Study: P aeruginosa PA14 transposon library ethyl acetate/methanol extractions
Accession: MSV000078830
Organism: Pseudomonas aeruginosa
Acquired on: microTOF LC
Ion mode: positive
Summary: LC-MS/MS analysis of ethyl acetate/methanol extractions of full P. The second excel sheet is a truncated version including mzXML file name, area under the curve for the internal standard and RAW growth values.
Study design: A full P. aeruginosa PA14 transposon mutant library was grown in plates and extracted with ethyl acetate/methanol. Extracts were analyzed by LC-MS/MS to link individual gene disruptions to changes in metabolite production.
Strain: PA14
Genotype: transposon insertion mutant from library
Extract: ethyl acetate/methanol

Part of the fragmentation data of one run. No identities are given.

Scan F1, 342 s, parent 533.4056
| m/z | rel. int. |
|---|---|
| 81.0727 | 5 |
| 83.0917 | 3 |
| 85.0377 | 3 |
| 93.0747 | 3 |
| 95.0933 | 6 |
| 97.0654 | 5 |
| 97.1102 | 8 |
| 107.0881 | 4 |
| 111.0899 | 7 |
| 112.1295 | 4 |
| 115.1190 | 4 |
| 123.1181 | 3 |
| 125.1010 | 7 |
| 126.0994 | 3 |
| 129.0568 | 3 |
| 135.1213 | 29 |
| 136.1259 | 3 |
| 137.1467 | 3 |
| 153.1313 | 100 |
| 161.1342 | 3 |
| 163.1523 | 49 |
| 164.1582 | 8 |
| 171.1413 | 33 |
| 172.1403 | 4 |
| 181.1635 | 69 |
| 182.1607 | 4 |
| 199.1712 | 40 |
| 200.1782 | 9 |
| 217.1830 | 3 |
| 218.1893 | 4 |
| 261.1725 | 3 |
| 327.2027 | 5 |
| 363.1816 | 3 |
| 415.7991 | 6 |
| 421.0014 | 3 |
| 531.3865 | 3 |

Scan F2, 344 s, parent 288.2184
| m/z | rel. int. |
|---|---|
| 132.0810 | 12 |
| 146.0647 | 40 |
| 147.0728 | 22 |
| 156.0849 | 10 |
| 159.0738 | 9 |
| 162.0579 | 11 |
| 172.0837 | 10 |
| 174.0629 | 25 |
| 175.0676 | 100 |
| 176.0784 | 19 |
| 186.0626 | 82 |
| 187.0627 | 14 |
| 188.0849 | 12 |
| 189.0733 | 9 |
| 191.0857 | 15 |
| 193.0823 | 8 |
| 196.0666 | 10 |
| 198.1012 | 11 |
| 200.0745 | 9 |
| 203.0936 | 10 |
| 224.1137 | 10 |
| 228.1106 | 8 |
| 286.1866 | 72 |

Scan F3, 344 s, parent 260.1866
| m/z | rel. int. |
|---|---|
| 103.0538 | 19 |
| 146.0580 | 15 |
| 147.0689 | 18 |
| 161.0532 | 10 |
| 174.0543 | 12 |
| 175.0704 | 100 |
| 186.0591 | 24 |
| 188.0787 | 22 |
| 189.0820 | 13 |
| 204.8597 | 10 |
| 245.1797 | 31 |

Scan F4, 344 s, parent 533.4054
| m/z | rel. int. |
|---|---|
| 69.0796 | 5 |
| 81.0763 | 3 |
| 83.0917 | 8 |
| 95.0892 | 5 |
| 97.0979 | 5 |
| 107.0882 | 3 |
| 111.1132 | 4 |
| 115.0853 | 4 |
| 121.1075 | 3 |
| 125.0993 | 11 |
| 133.1012 | 6 |
| 135.1216 | 29 |
| 136.1259 | 7 |
| 139.1169 | 4 |
| 153.0231 | 2 |
| 153.1306 | 100 |
| 154.1370 | 9 |
| 155.1387 | 8 |
| 163.1514 | 56 |
| 164.1566 | 10 |
| 171.1441 | 42 |
| 172.1472 | 4 |
| 179.1536 | 4 |
| 181.1623 | 66 |
| 182.1686 | 9 |
| 184.9502 | 3 |
| 199.1709 | 27 |
| 217.1548 | 3 |
| 234.1674 | 4 |
| 240.1948 | 6 |
| 250.1855 | 4 |
| 256.1389 | 5 |

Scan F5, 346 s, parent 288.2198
| m/z | rel. int. |
|---|---|
| 146.0624 | 16 |
| 147.0714 | 20 |
| 158.0664 | 7 |
| 159.0746 | 12 |
| 174.0675 | 6 |
| 175.0675 | 98 |
| 176.0734 | 16 |
| 180.0852 | 13 |
| 183.0742 | 9 |
| 186.0635 | 63 |
| 188.0742 | 40 |
| 189.0812 | 18 |
| 200.0712 | 18 |
| 202.0909 | 8 |
| 203.0940 | 7 |
| 214.0873 | 9 |
| 216.9298 | 6 |
| 230.1208 | 6 |
| 234.1386 | 12 |
| 273.1539 | 10 |
| 286.1878 | 100 |

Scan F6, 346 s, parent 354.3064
| m/z | rel. int. |
|---|---|
| 81.0765 | 16 |
| 111.0591 | 14 |
| 159.0749 | 22 |
| 169.0869 | 19 |
| 172.0837 | 100 |
| 173.0805 | 14 |
| 174.0799 | 16 |
| 184.0796 | 24 |
| 186.1053 | 12 |
| 224.1046 | 17 |
| 228.1400 | 14 |
| 257.0992 | 15 |
| 338.3308 | 19 |
| 339.3517 | 16 |
| 352.2688 | 63 |

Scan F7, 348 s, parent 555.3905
| m/z | rel. int. |
|---|---|
| 123.0122 | 5 |
| 140.9878 | 3 |
| 162.0580 | 4 |
| 169.0490 | 8 |
| 183.1862 | 4 |
| 187.0621 | 15 |
| 188.0602 | 4 |
| 205.0789 | 4 |
| 211.1357 | 73 |
| 212.1373 | 6 |
| 213.1347 | 6 |
| 239.1651 | 21 |
| 258.1426 | 4 |
| 269.1859 | 3 |
| 280.0231 | 3 |
| 284.1770 | 3 |
| 285.1665 | 3 |
| 287.6909 | 3 |
| 294.1927 | 3 |
| 305.1273 | 3 |
| 327.1026 | 3 |
| 337.0889 | 4 |
| 353.1366 | 3 |
| 357.1912 | 95 |
| 358.1977 | 17 |
| 385.2199 | 20 |
| 386.2153 | 8 |
| 409.2961 | 100 |
| 410.3036 | 20 |
| 411.0909 | 3 |
| 411.2975 | 5 |
| 437.2160 | 4 |
| 438.0428 | 5 |
| 445.2632 | 3 |
| 467.2784 | 3 |
| 525.7872 | 4 |

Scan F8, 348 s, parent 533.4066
| m/z | rel. int. |
|---|---|
| 69.0744 | 4 |
| 70.0792 | 4 |
| 81.0764 | 8 |
| 84.0882 | 5 |
| 93.0738 | 5 |
| 97.1065 | 4 |
| 98.0711 | 4 |
| 101.1027 | 4 |
| 107.0900 | 12 |
| 108.0899 | 4 |
| 109.1076 | 10 |
| 111.0844 | 7 |
| 115.0781 | 4 |
| 121.1069 | 3 |
| 123.1276 | 5 |
| 125.1422 | 4 |
| 135.1215 | 42 |
| 136.1186 | 4 |
| 137.1393 | 3 |
| 139.1171 | 4 |
| 143.1074 | 4 |
| 153.1316 | 100 |
| 154.1366 | 10 |
| 163.1514 | 58 |
| 164.1549 | 9 |
| 171.1417 | 44 |
| 172.1424 | 3 |
| 181.1630 | 87 |
| 182.1679 | 6 |
| 183.1690 | 7 |
| 199.1731 | 63 |
| 200.1830 | 5 |
| 253.1487 | 5 |
| 260.1744 | 4 |
| 333.2844 | 4 |
| 369.3209 | 3 |

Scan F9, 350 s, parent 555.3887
| m/z | rel. int. |
|---|---|
| 97.0675 | 11 |
| 153.1285 | 12 |
| 166.0829 | 8 |
| 169.0491 | 30 |
| 182.0574 | 10 |
| 185.0888 | 8 |
| 187.0647 | 27 |
| 204.1121 | 15 |
| 210.0929 | 9 |
| 211.1329 | 83 |
| 221.1461 | 10 |
| 229.1459 | 7 |
| 229.9961 | 5 |
| 239.1658 | 47 |
| 244.1326 | 13 |
| 268.1768 | 12 |
| 269.1854 | 10 |
| 272.1743 | 8 |
| 282.1492 | 8 |
| 283.2853 | 10 |
| 286.2218 | 15 |
| 314.1333 | 12 |
| 338.6583 | 10 |
| 357.1889 | 98 |
| 358.1874 | 14 |
| 385.2254 | 19 |
| 386.2380 | 10 |
| 406.1715 | 12 |
| 409.2927 | 100 |
| 410.3018 | 27 |
| 433.2656 | 17 |
| 453.2471 | 10 |
| 535.3149 | 8 |
| 538.3574 | 10 |

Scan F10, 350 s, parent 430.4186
| m/z | rel. int. |
|---|---|
| 85.1023 | 7 |
| 123.1251 | 5 |
| 221.1272 | 4 |
| 311.0630 | 3 |
| 311.2975 | 100 |
| 312.3020 | 14 |
| 316.2268 | 7 |
| 372.2385 | 7 |
| 428.4140 | 4 |

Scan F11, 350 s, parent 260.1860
| m/z | rel. int. |
|---|---|
| 107.0518 | 49 |
| 146.0568 | 47 |
| 147.0749 | 97 |
| 148.0832 | 25 |
| 157.0578 | 29 |
| 159.0693 | 40 |
| 162.0496 | 28 |
| 175.0681 | 100 |
| 176.0783 | 25 |
| 186.0632 | 51 |
| 188.0735 | 69 |
| 189.0731 | 28 |
| 199.0621 | 32 |
| 258.1626 | 35 |

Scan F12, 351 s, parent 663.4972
| m/z | rel. int. |
|---|---|
| 147.1074 | 7 |
| 261.1310 | 7 |
| 279.8625 | 7 |
| 292.9688 | 6 |
| 307.1119 | 9 |
| 327.0755 | 10 |
| 363.1757 | 10 |
| 380.1758 | 6 |
| 383.1418 | 38 |
| 406.7498 | 8 |
| 407.2256 | 6 |
| 439.2114 | 26 |
| 440.2232 | 10 |
| 495.2669 | 78 |
| 496.2647 | 37 |
| 497.3010 | 7 |
| 503.8470 | 6 |
| 551.3303 | 100 |
| 552.3328 | 22 |
| 553.3291 | 12 |
| 556.9434 | 5 |
| 578.3254 | 7 |
| 607.3981 | 43 |
| 608.0153 | 5 |
| 608.4020 | 12 |
| 609.3899 | 6 |
| 660.2919 | 8 |

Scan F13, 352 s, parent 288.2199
| m/z | rel. int. |
|---|---|
| 130.0698 | 21 |
| 133.0550 | 9 |
| 147.0671 | 8 |
| 148.0753 | 9 |
| 158.0659 | 9 |
| 159.0770 | 7 |
| 175.0650 | 81 |
| 176.0697 | 16 |
| 186.0587 | 65 |
| 187.0589 | 11 |
| 188.0782 | 7 |
| 189.0836 | 24 |
| 199.0890 | 6 |
| 200.0681 | 15 |
| 203.1024 | 9 |
| 214.1404 | 7 |
| 244.1325 | 6 |
| 286.1893 | 100 |

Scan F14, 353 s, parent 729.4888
| m/z | rel. int. |
|---|---|
| 169.0615 | 12 |
| 212.0746 | 8 |
| 221.0892 | 7 |
| 234.1086 | 10 |
| 239.1658 | 38 |
| 265.0286 | 8 |
| 315.1083 | 61 |
| 316.1093 | 17 |
| 333.1152 | 18 |
| 357.1928 | 9 |
| 360.9856 | 9 |
| 372.3613 | 8 |
| 385.2180 | 16 |
| 395.2564 | 8 |
| 405.3239 | 7 |
| 436.3091 | 10 |
| 437.3222 | 90 |
| 438.3329 | 28 |
| 439.3368 | 18 |
| 503.2460 | 6 |
| 531.2845 | 19 |
| 531.9573 | 6 |
| 532.3102 | 5 |
| 583.3820 | 20 |
| 584.3887 | 11 |
| 585.3979 | 6 |
| 685.4393 | 100 |
| 686.4477 | 76 |
| 687.4495 | 10 |
| 688.4933 | 11 |
| 689.4506 | 9 |

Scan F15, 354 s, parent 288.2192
| m/z | rel. int. |
|---|---|
| 146.0668 | 60 |
| 147.0687 | 13 |
| 158.0659 | 14 |
| 159.0692 | 12 |
| 160.0757 | 9 |
| 174.0625 | 23 |
| 175.0676 | 100 |
| 176.0698 | 19 |
| 183.0650 | 13 |
| 186.0617 | 90 |
| 187.0712 | 18 |
| 188.0804 | 26 |
| 189.0818 | 18 |
| 201.0776 | 34 |
| 212.1118 | 19 |
| 214.1006 | 9 |
| 216.0968 | 19 |
| 228.1393 | 11 |
| 240.1656 | 13 |
| 260.1635 | 12 |
| 284.1012 | 12 |
| 286.1868 | 90 |

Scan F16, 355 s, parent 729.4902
| m/z | rel. int. |
|---|---|
| 107.9638 | 10 |
| 213.1342 | 7 |
| 233.1927 | 8 |
| 245.1095 | 7 |
| 315.1078 | 27 |
| 333.1121 | 15 |
| 396.1747 | 6 |
| 409.2991 | 7 |
| 437.3322 | 8 |
| 438.3814 | 11 |
| 444.0793 | 7 |
| 487.2032 | 7 |
| 503.2604 | 8 |
| 505.2357 | 9 |
| 532.2809 | 7 |
| 574.1479 | 9 |
| 659.2928 | 7 |
| 685.4407 | 100 |
| 686.0278 | 5 |
| 686.4439 | 71 |
| 687.4487 | 16 |
| 727.4686 | 7 |

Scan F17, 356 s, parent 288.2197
| m/z | rel. int. |
|---|---|
| 130.0304 | 9 |
| 134.0662 | 11 |
| 146.0639 | 18 |
| 149.0777 | 6 |
| 159.0693 | 8 |
| 160.0758 | 10 |
| 162.0496 | 8 |
| 163.1551 | 10 |
| 168.0850 | 6 |
| 170.0659 | 8 |
| 172.0835 | 12 |
| 174.0595 | 14 |
| 175.0638 | 62 |
| 176.0729 | 8 |
| 186.0592 | 39 |
| 187.0599 | 8 |
| 188.0723 | 22 |
| 189.0768 | 9 |
| 198.1010 | 8 |
| 200.0707 | 10 |
| 202.0985 | 5 |
| 214.0977 | 11 |
| 284.1658 | 6 |
| 286.1838 | 100 |

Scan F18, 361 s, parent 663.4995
| m/z | rel. int. |
|---|---|
| 251.0437 | 7 |
| 290.0095 | 6 |
| 308.1189 | 5 |
| 327.0678 | 5 |
| 328.0916 | 4 |
| 363.1822 | 4 |
| 371.9935 | 4 |
| 379.1584 | 4 |
| 383.1440 | 20 |
| 384.1498 | 18 |
| 385.1396 | 4 |
| 438.2299 | 5 |
| 439.2057 | 67 |
| 440.2101 | 24 |
| 441.1972 | 4 |
| 492.7073 | 4 |
| 495.2663 | 100 |
| 496.2734 | 36 |
| 497.0841 | 3 |
| 497.2596 | 4 |
| 528.8907 | 4 |
| 530.2109 | 6 |
| 551.3345 | 65 |
| 551.6666 | 6 |
| 552.3350 | 29 |
| 553.3358 | 5 |
| 577.4075 | 4 |
| 607.3923 | 20 |
| 608.3915 | 10 |
| 609.4001 | 4 |
| 659.2948 | 4 |
| 660.3007 | 7 |
| 661.2767 | 4 |

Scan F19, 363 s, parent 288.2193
| m/z | rel. int. |
|---|---|
| 130.0740 | 7 |
| 146.0681 | 16 |
| 147.0653 | 12 |
| 159.0638 | 14 |
| 171.0982 | 8 |
| 174.0541 | 10 |
| 175.0650 | 78 |
| 176.0731 | 9 |
| 178.0800 | 10 |
| 186.0572 | 58 |
| 187.0611 | 28 |
| 188.0762 | 45 |
| 189.0730 | 9 |
| 197.0884 | 10 |
| 199.0980 | 10 |
| 202.0953 | 10 |
| 207.1283 | 15 |
| 210.1021 | 6 |
| 211.1474 | 14 |
| 226.1219 | 11 |
| 247.0795 | 9 |
| 286.1827 | 100 |

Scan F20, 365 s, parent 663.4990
| m/z | rel. int. |
|---|---|
| 251.0492 | 4 |
| 307.1113 | 4 |
| 327.0882 | 7 |
| 361.2880 | 5 |
| 363.1562 | 3 |
| 383.1406 | 45 |
| 384.1476 | 4 |
| 385.1576 | 3 |
| 389.2393 | 3 |
| 439.2008 | 74 |
| 440.2128 | 15 |
| 441.2087 | 3 |
| 495.2691 | 100 |
| 496.1572 | 3 |
| 496.2706 | 32 |
| 497.2640 | 7 |
| 499.4346 | 3 |
| 500.3467 | 6 |
| 551.3334 | 77 |
| 552.3303 | 28 |
| 553.3243 | 10 |
| 554.3279 | 4 |
| 607.3911 | 29 |
| 608.4140 | 10 |
| 609.3888 | 10 |
| 639.8461 | 3 |
| 660.2847 | 5 |

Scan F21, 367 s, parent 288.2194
| m/z | rel. int. |
|---|---|
| 116.0509 | 9 |
| 131.0719 | 14 |
| 146.0656 | 24 |
| 147.0611 | 10 |
| 158.0660 | 9 |
| 158.1221 | 8 |
| 159.0733 | 10 |
| 167.0702 | 16 |
| 173.0885 | 11 |
| 174.0542 | 14 |
| 175.0660 | 88 |
| 176.0699 | 24 |
| 186.0585 | 78 |
| 188.0753 | 21 |
| 190.0825 | 8 |
| 200.0708 | 15 |
| 229.1322 | 10 |
| 240.1453 | 8 |
| 247.1398 | 8 |
| 275.1797 | 12 |
| 286.1814 | 100 |

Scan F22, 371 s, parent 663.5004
| m/z | rel. int. |
|---|---|
| 229.1609 | 4 |
| 251.0515 | 7 |
| 306.1741 | 3 |
| 307.1229 | 4 |
| 309.3724 | 2 |
| 327.0746 | 14 |
| 363.1754 | 3 |
| 383.1460 | 25 |
| 384.1497 | 4 |
| 439.2058 | 55 |
| 440.2083 | 14 |
| 441.2046 | 4 |
| 495.2701 | 100 |
| 496.2719 | 31 |
| 497.2750 | 10 |
| 498.2738 | 2 |
| 551.3319 | 79 |
| 552.3369 | 39 |
| 553.3489 | 8 |
| 569.1794 | 4 |
| 592.1570 | 2 |
| 605.4150 | 4 |
| 607.3913 | 28 |
| 608.3975 | 14 |
| 609.3958 | 7 |
| 634.3446 | 2 |
| 660.2903 | 11 |
| 661.2979 | 3 |

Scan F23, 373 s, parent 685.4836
| m/z | rel. int. |
|---|---|
| 191.0597 | 100 |
| 496.2935 | 72 |
| 554.3153 | 76 |
| 665.4693 | 83 |
| 681.8299 | 59 |

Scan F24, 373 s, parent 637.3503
| m/z | rel. int. |
|---|---|
| 110.9919 | 5 |
| 133.1014 | 11 |
| 142.0799 | 8 |
| 147.1228 | 14 |
| 157.0822 | 4 |
| 159.0777 | 7 |
| 161.1344 | 15 |
| 163.0231 | 10 |
| 175.0399 | 6 |
| 189.1700 | 11 |
| 227.0437 | 11 |
| 239.0509 | 24 |
| 259.9587 | 6 |
| 283.1359 | 5 |
| 295.1297 | 11 |
| 309.1939 | 4 |
| 325.2460 | 4 |
| 337.0286 | 88 |
| 338.0270 | 15 |
| 339.0581 | 4 |
| 356.0263 | 7 |
| 385.2772 | 4 |
| 393.0920 | 66 |
| 394.0962 | 9 |
| 420.7798 | 7 |
| 469.1131 | 14 |
| 495.2433 | 6 |
| 511.2728 | 5 |
| 525.1868 | 39 |
| 526.1942 | 12 |
| 527.1624 | 6 |
| 547.4631 | 7 |
| 581.2462 | 100 |
| 581.5545 | 5 |
| 582.2442 | 25 |
| 583.2423 | 10 |

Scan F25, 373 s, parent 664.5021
| m/z | rel. int. |
|---|---|
| 148.1223 | 4 |
| 283.2646 | 3 |
| 307.1043 | 5 |
| 308.1140 | 3 |
| 327.0826 | 10 |
| 328.0916 | 2 |
| 363.1712 | 3 |
| 383.1455 | 33 |
| 384.1509 | 15 |
| 435.0066 | 3 |
| 435.5119 | 2 |
| 439.2113 | 44 |
| 440.2125 | 10 |
| 441.2329 | 3 |
| 495.2683 | 100 |
| 495.5941 | 3 |
| 496.0380 | 2 |
| 496.2729 | 27 |
| 496.9509 | 2 |
| 497.2769 | 4 |
| 499.2943 | 2 |
| 551.3337 | 92 |
| 552.3325 | 34 |
| 553.3384 | 10 |
| 562.4792 | 3 |
| 607.3928 | 35 |
| 608.3997 | 14 |
| 609.4229 | 4 |
| 661.2767 | 4 |
| 662.4902 | 2 |

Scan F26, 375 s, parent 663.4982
| m/z | rel. int. |
|---|---|
| 121.9122 | 3 |
| 251.0444 | 3 |
| 307.1201 | 8 |
| 312.0709 | 3 |
| 327.0881 | 8 |
| 328.0894 | 5 |
| 329.0863 | 2 |
| 329.3292 | 4 |
| 383.1436 | 40 |
| 383.4163 | 3 |
| 384.1440 | 7 |
| 385.1657 | 3 |
| 420.1274 | 3 |
| 437.2842 | 2 |
| 439.2080 | 67 |
| 439.7269 | 2 |
| 440.2089 | 11 |
| 441.2198 | 4 |
| 493.5749 | 3 |
| 495.0461 | 3 |
| 495.2672 | 100 |
| 496.2793 | 32 |
| 497.2876 | 5 |
| 512.0096 | 2 |
| 513.2796 | 3 |
| 529.4788 | 3 |
| 551.3334 | 79 |
| 552.1629 | 2 |
| 552.3307 | 24 |
| 553.3351 | 9 |
| 573.4641 | 2 |
| 607.3929 | 35 |
| 608.3952 | 12 |

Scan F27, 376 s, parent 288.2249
| m/z | rel. int. |
|---|---|
| 146.0664 | 33 |
| 147.0688 | 24 |
| 156.0537 | 45 |
| 174.0606 | 33 |
| 175.0699 | 100 |
| 176.0708 | 27 |
| 186.0577 | 44 |
| 187.0636 | 26 |
| 188.0720 | 50 |
| 189.1355 | 37 |
| 196.0707 | 29 |
| 198.1021 | 19 |
| 200.0973 | 31 |
| 201.0738 | 35 |
| 202.0874 | 28 |
| 216.0863 | 28 |
| 272.2046 | 80 |
| 286.1885 | 88 |

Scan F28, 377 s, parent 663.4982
| m/z | rel. int. |
|---|---|
| 147.1202 | 3 |
| 251.0641 | 3 |
| 307.1091 | 3 |
| 327.0825 | 5 |
| 328.0905 | 3 |
| 363.1784 | 5 |
| 364.1793 | 2 |
| 383.1499 | 25 |
| 384.1445 | 5 |
| 439.2065 | 56 |
| 440.2083 | 14 |
| 489.1204 | 2 |
| 495.2672 | 100 |
| 496.2767 | 34 |
| 497.2702 | 3 |
| 551.3304 | 79 |
| 552.3340 | 28 |
| 553.3386 | 4 |
| 562.1019 | 2 |
| 607.3923 | 23 |
| 608.4035 | 8 |
| 609.4052 | 7 |

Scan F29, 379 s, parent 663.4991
| m/z | rel. int. |
|---|---|
| 251.0490 | 3 |
| 261.1516 | 2 |
| 307.1159 | 3 |
| 327.0827 | 18 |
| 328.0779 | 2 |
| 363.1657 | 2 |
| 383.1451 | 37 |
| 384.1487 | 11 |
| 385.1562 | 4 |
| 410.9516 | 2 |
| 439.2048 | 91 |
| 440.2083 | 11 |
| 457.1911 | 2 |
| 495.2682 | 100 |
| 496.2733 | 27 |
| 497.2706 | 8 |
| 551.3289 | 93 |
| 552.3325 | 24 |
| 553.3249 | 3 |
| 607.3934 | 33 |
| 608.3926 | 11 |

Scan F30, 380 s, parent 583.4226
| m/z | rel. int. |
|---|---|
| 187.0626 | 8 |
| 198.1010 | 10 |
| 203.1116 | 11 |
| 211.1333 | 10 |
| 212.1490 | 8 |
| 239.1650 | 62 |
| 240.1693 | 11 |
| 251.1542 | 15 |
| 267.1919 | 19 |
| 286.1787 | 11 |
| 288.2061 | 10 |
| 298.2183 | 9 |
| 302.2275 | 11 |
| 309.2716 | 9 |
| 315.2188 | 9 |
| 336.9010 | 8 |
| 341.8919 | 8 |
| 357.1930 | 21 |
| 385.2231 | 64 |
| 386.2264 | 44 |
| 413.2549 | 18 |
| 414.2591 | 9 |
| 437.3196 | 100 |
| 438.3222 | 9 |
| 439.3189 | 6 |
| 464.3197 | 14 |

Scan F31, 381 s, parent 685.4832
| m/z | rel. int. |
|---|---|
| 301.2159 | 60 |
| 313.2978 | 63 |
| 339.3860 | 70 |
| 384.1385 | 60 |
| 418.2688 | 53 |
| 496.2979 | 70 |
| 497.2598 | 50 |
| 498.2823 | 55 |
| 530.8115 | 63 |
| 553.3356 | 100 |
| 585.4908 | 55 |
| 585.6913 | 48 |
| 608.4085 | 65 |
| 610.4131 | 53 |
| 683.1617 | 40 |
| 683.6054 | 98 |

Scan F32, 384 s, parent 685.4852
| m/z | rel. int. |
|---|---|
| 276.1646 | 59 |
| 327.2378 | 49 |
| 354.3204 | 69 |
| 423.9631 | 84 |
| 441.2106 | 100 |
| 496.2695 | 49 |
| 497.2758 | 57 |
| 552.3333 | 49 |
| 553.3311 | 57 |
| 554.3771 | 51 |
| 655.5683 | 92 |

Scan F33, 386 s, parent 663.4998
| m/z | rel. int. |
|---|---|
| 251.0498 | 3 |
| 307.1201 | 4 |
| 327.0805 | 9 |
| 328.0868 | 2 |
| 383.1463 | 34 |
| 384.1474 | 9 |
| 439.2077 | 58 |
| 440.2095 | 10 |
| 495.2700 | 100 |
| 496.2701 | 23 |
| 497.2842 | 4 |
| 551.3325 | 58 |
| 552.3381 | 25 |
| 553.3397 | 2 |
| 607.3935 | 33 |
| 608.3997 | 7 |
| 609.3967 | 4 |

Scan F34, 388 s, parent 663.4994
| m/z | rel. int. |
|---|---|
| 251.0499 | 4 |
| 307.1207 | 2 |
| 327.0815 | 13 |
| 383.1465 | 29 |
| 384.1489 | 8 |
| 439.2093 | 63 |
| 440.2084 | 18 |
| 441.2176 | 2 |
| 495.2694 | 100 |
| 496.2726 | 34 |
| 497.2783 | 5 |
| 551.3344 | 83 |
| 552.3329 | 21 |
| 553.3382 | 4 |
| 607.3932 | 35 |
| 608.3953 | 8 |
| 609.3978 | 3 |
| 661.4892 | 3 |

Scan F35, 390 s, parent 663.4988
| m/z | rel. int. |
|---|---|
| 307.1192 | 5 |
| 327.0829 | 7 |
| 328.0882 | 2 |
| 383.1463 | 22 |
| 384.1471 | 7 |
| 439.2079 | 42 |
| 440.2146 | 11 |
| 441.2162 | 5 |
| 495.2719 | 100 |
| 496.2741 | 29 |
| 497.2764 | 6 |
| 551.3342 | 89 |
| 552.3355 | 20 |
| 553.3457 | 4 |
| 607.3944 | 25 |
| 608.3995 | 10 |
| 609.4040 | 2 |
| 661.4691 | 2 |

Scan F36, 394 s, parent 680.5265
| m/z | rel. int. |
|---|---|
| 107.0919 | 11 |
| 239.0806 | 11 |
| 251.0442 | 10 |
| 252.0551 | 10 |
| 315.3333 | 9 |
| 324.3849 | 11 |
| 325.3040 | 18 |
| 328.0922 | 16 |
| 363.1707 | 10 |
| 383.1567 | 55 |
| 439.2132 | 100 |
| 440.2177 | 36 |
| 495.2676 | 59 |
| 496.2735 | 44 |
| 497.2938 | 16 |
| 523.8317 | 21 |
| 551.3319 | 81 |
| 552.3333 | 46 |
| 553.3563 | 14 |
| 562.0117 | 10 |
| 579.4935 | 10 |
| 607.3935 | 99 |
| 608.4026 | 33 |
| 609.3885 | 13 |
| 637.2985 | 6 |
| 663.4486 | 24 |
| 664.4701 | 22 |

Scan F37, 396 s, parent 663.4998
| m/z | rel. int. |
|---|---|
| 307.1176 | 3 |
| 327.0828 | 9 |
| 363.1761 | 2 |
| 383.1440 | 31 |
| 384.1470 | 5 |
| 439.2057 | 52 |
| 440.2094 | 13 |
| 441.2121 | 3 |
| 495.2688 | 100 |
| 496.2721 | 22 |
| 497.2763 | 3 |
| 551.3318 | 57 |
| 552.3346 | 17 |
| 553.3350 | 6 |
| 607.3909 | 21 |
| 608.3973 | 9 |
| 609.4055 | 4 |

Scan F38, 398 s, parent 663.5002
| m/z | rel. int. |
|---|---|
| 251.0531 | 3 |
| 307.1208 | 3 |
| 327.0810 | 8 |
| 328.0894 | 3 |
| 363.1810 | 3 |
| 383.1444 | 27 |
| 384.1495 | 6 |
| 439.2067 | 53 |
| 440.2136 | 11 |
| 441.2152 | 2 |
| 495.2689 | 100 |
| 496.2699 | 33 |
| 497.2757 | 2 |
| 551.3325 | 67 |
| 552.3326 | 21 |
| 553.3407 | 4 |
| 607.3946 | 23 |
| 608.4016 | 8 |

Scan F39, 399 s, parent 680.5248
| m/z | rel. int. |
|---|---|
| 307.1017 | 9 |
| 363.1657 | 9 |
| 383.1468 | 38 |
| 384.1313 | 8 |
| 401.1526 | 7 |
| 439.2015 | 45 |
| 440.2144 | 20 |
| 495.2706 | 100 |
| 496.2712 | 17 |
| 551.3337 | 66 |
| 552.3461 | 21 |
| 553.3494 | 13 |
| 557.9233 | 10 |
| 607.3986 | 69 |
| 608.4033 | 37 |
| 609.3997 | 6 |
| 610.5726 | 8 |
| 663.4501 | 22 |
| 664.4586 | 10 |

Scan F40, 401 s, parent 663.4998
| m/z | rel. int. |
|---|---|
| 251.0459 | 3 |
| 327.0823 | 10 |
| 363.1675 | 2 |
| 383.1422 | 31 |
| 384.1497 | 4 |
| 439.2071 | 47 |
| 440.2122 | 8 |
| 441.2103 | 2 |
| 495.2690 | 100 |
| 496.2716 | 22 |
| 497.2792 | 3 |
| 551.3309 | 85 |
| 552.3311 | 20 |
| 553.3392 | 3 |
| 607.3945 | 19 |
| 608.3926 | 7 |
| 609.4058 | 3 |
